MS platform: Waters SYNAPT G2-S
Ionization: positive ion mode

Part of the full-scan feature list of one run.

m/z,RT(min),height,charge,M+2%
134.097,3.70,3.7e3,-,-
176.107,3.70,2.7e3,1,-
221.128,3.70,1.9e3,-,-
263.139,3.70,1.8e3,-,-
319.104,3.70,1.1e3,-,-
173.133,3.70,6.6e2,-,-
193.134,3.70,6.1e2,-,-
225.076,3.70,4.5e2,-,-
231.138,3.70,3.3e2,-,-
148.112,3.72,2.3e3,-,-
249.147,3.72,1.0e3,-,-
267.121,3.72,8.3e2,-,-
211.145,3.72,7.9e2,-,-
368.150,3.72,7.9e2,-,-
384.119,3.72,4.5e2,-,-
406.085,3.72,4.2e2,-,-
137.096,3.72,4.0e2,-,-
259.096,3.72,3.9e2,-,-
383.111,3.72,3.6e2,-,-
245.154,3.72,3.2e2,-,-
199.113,3.72,3.1e2,-,-
153.127,3.73,7.6e3,1,-
206.154,3.73,7.0e3,1,-
235.133,3.73,6.5e3,1,-
195.138,3.73,5.4e3,-,-
293.136,3.73,5.2e3,1,-
308.121,3.73,4.2e3,-,-
118.050,3.73,4.2e3,-,-
577.279,3.73,3.5e3,-,-
561.313,3.73,3.4e3,-,-
133.101,3.73,3.4e3,-,-
181.086,3.73,2.8e3,-,-
224.164,3.73,2.4e3,-,-
253.143,3.73,2.3e3,-,-
217.122,3.73,2.2e3,1,-
135.081,3.73,2.1e3,-,-
159.117,3.73,2.1e3,-,-
182.082,3.73,1.9e3,-,-
107.086,3.73,1.7e3,-,-
193.123,3.73,1.6e3,-,-
151.112,3.73,1.5e3,-,-
189.127,3.73,1.4e3,-,-
100.040,3.73,1.3e3,-,-
195.100,3.73,1.1e3,-,-
207.138,3.73,1.1e3,-,-
323.183,3.73,1.0e3,-,-
121.101,3.73,9.0e2,-,-
267.140,3.73,8.0e2,-,-
297.168,3.73,7.9e2,-,-
675.245,3.73,7.6e2,-,-
131.086,3.73,7.4e2,-,-
290.107,3.73,6.7e2,-,-
118.065,3.73,5.9e2,-,-
247.169,3.73,5.8e2,-,-
117.070,3.73,4.6e2,-,-
193.086,3.73,4.3e2,-,-
309.130,3.73,4.0e2,-,-
161.132,3.73,3.6e2,-,-
314.134,3.73,3.6e2,-,-
109.065,3.73,3.1e2,-,-
495.237,3.75,3.2e3,-,-
413.196,3.75,1.9e3,-,-
311.142,3.75,1.2e3,-,-
226.075,3.75,1.2e3,-,-
210.111,3.75,1.1e3,-,-
147.081,3.75,1.1e3,-,-
286.107,3.75,9.7e2,-,-
291.120,3.75,8.0e2,-,-
268.155,3.75,4.5e2,-,-
262.112,3.75,4.2e2,-,-
418.280,3.75,3.3e2,-,-
239.165,3.75,3.1e2,-,-
209.117,3.77,2.8e3,1,-
411.162,3.77,8.7e2,-,-
209.154,3.77,6.8e2,-,-
205.122,3.77,4.5e2,-,-
123.044,3.77,3.7e2,-,-
203.110,3.80,5.0e3,-,-
507.113,3.80,4.9e3,1,-
125.096,3.80,3.6e3,-,-
331.081,3.80,1.9e3,-,-
220.136,3.80,1.7e3,-,-
216.138,3.80,1.2e3,-,-
191.143,3.80,8.6e2,-,-
374.255,3.80,6.5e2,-,-
407.087,3.80,4.8e2,-,-
237.149,3.80,4.2e2,-,-
156.066,3.81,1.0e3,-,-
163.112,3.81,7.0e2,-,-
278.137,3.81,6.0e2,-,-
238.144,3.81,5.4e2,-,-
291.157,3.83,1.6e3,-,-
233.154,3.83,1.5e3,-,-
215.143,3.83,6.5e2,-,-
205.159,3.83,3.5e2,-,-
167.070,3.85,3.1e3,-,-
265.144,3.85,3.0e3,-,-
247.133,3.85,2.8e3,-,-
249.074,3.85,2.8e3,-,-
121.065,3.85,2.8e3,-,-
251.164,3.85,2.6e3,-,-
219.138,3.85,1.4e3,-,-
343.223,3.85,8.9e2,-,-
201.128,3.85,8.2e2,-,-
249.147,3.85,7.2e2,-,-
229.123,3.85,6.7e2,-,-
187.148,3.85,5.4e2,-,-
191.107,3.85,5.0e2,-,-
187.112,3.85,3.1e2,-,-
376.269,3.87,1.7e3,1,-
477.103,3.87,1.5e3,1,-
370.221,3.87,1.0e3,-,-
288.121,3.87,5.7e2,-,-
306.132,3.87,4.8e2,-,-
226.143,3.87,4.8e2,-,-
151.075,3.87,4.2e2,-,-
197.117,3.87,4.0e2,-,-
266.139,3.88,3.0e3,-,-
416.264,3.88,2.3e3,1,-
263.127,3.88,1.9e3,-,-
582.217,3.88,1.8e3,-,-
293.135,3.88,1.4e3,-,-
149.096,3.88,1.1e3,-,-
398.255,3.88,8.0e2,-,-
245.119,3.88,7.9e2,-,-
267.138,3.88,6.7e2,-,-
217.123,3.88,6.5e2,-,-
389.159,3.88,4.3e2,-,-
587.172,3.88,3.8e2,-,-
516.247,3.90,1.7e3,1,-
344.243,3.90,7.0e2,-,-
177.164,3.90,5.5e2,-,-
411.199,3.90,5.5e2,-,-
538.228,3.90,5.1e2,-,-
385.150,3.90,4.5e2,-,-
395.163,3.92,1.7e3,1,-
303.133,3.92,5.2e2,-,-
357.213,3.92,4.3e2,-,-
277.141,3.95,6.8e2,-,-
269.083,3.95,3.2e2,-,-
357.088,3.97,1.1e3,-,-
137.060,3.97,7.0e2,-,-
249.147,3.97,5.4e2,-,-
458.170,3.97,3.3e2,-,-
288.070,3.99,1.3e3,-,-
272.060,3.99,1.3e3,-,-
278.137,3.99,3.3e2,-,-
130.050,3.99,3.3e2,-,-
164.107,4.00,2.0e3,-,-
512.154,4.00,8.2e2,-,-
295.152,4.00,7.2e2,1,-
285.152,4.00,6.2e2,-,-
144.993,4.00,5.1e2,-,-
250.145,4.00,4.5e2,-,-
149.107,4.00,4.2e2,-,-
169.122,4.00,3.4e2,-,-
166.087,4.02,1.9e3,-,-
307.165,4.02,1.4e3,-,-
248.090,4.02,8.7e2,-,-
428.136,4.02,6.4e2,-,-
325.144,4.02,5.4e2,-,-
339.180,4.02,3.7e2,-,-
153.127,4.02,3.4e2,-,-
419.165,4.02,3.3e2,-,-
135.117,4.04,5.8e3,-,-
392.227,4.04,4.7e3,1,-
264.121,4.04,4.1e3,-,-
413.155,4.04,3.3e3,-,-
325.175,4.04,3.3e3,-,-
177.128,4.04,2.2e3,-,-
224.128,4.04,1.4e3,-,-
149.133,4.04,1.3e3,-,-
347.157,4.04,1.2e3,-,-
107.086,4.04,1.1e3,-,-
375.202,4.04,1.0e3,-,-
125.060,4.04,1.0e3,-,-
133.102,4.04,1.0e3,-,-
139.075,4.04,9.1e2,-,-
213.148,4.04,7.0e2,-,-
247.134,4.04,6.5e2,-,-
159.117,4.04,5.8e2,-,-
474.182,4.04,5.5e2,-,-
118.065,4.04,5.2e2,-,-
457.204,4.04,5.0e2,-,-
473.177,4.04,4.5e2,-,-
205.122,4.04,4.1e2,-,-
242.140,4.04,4.0e2,-,-
368.208,4.04,3.9e2,-,-
153.091,4.04,3.3e2,-,-
335.022,4.07,3.0e3,1,8
165.055,4.07,2.5e3,-,-
444.221,4.07,1.9e3,-,-
349.125,4.07,1.7e3,-,-
207.065,4.07,1.5e3,-,-
265.144,4.07,1.5e3,-,-
149.098,4.07,1.2e3,-,-
449.179,4.07,1.1e3,-,-
165.091,4.07,1.1e3,-,-
280.152,4.07,9.1e2,-,-
426.176,4.07,9.0e2,-,-
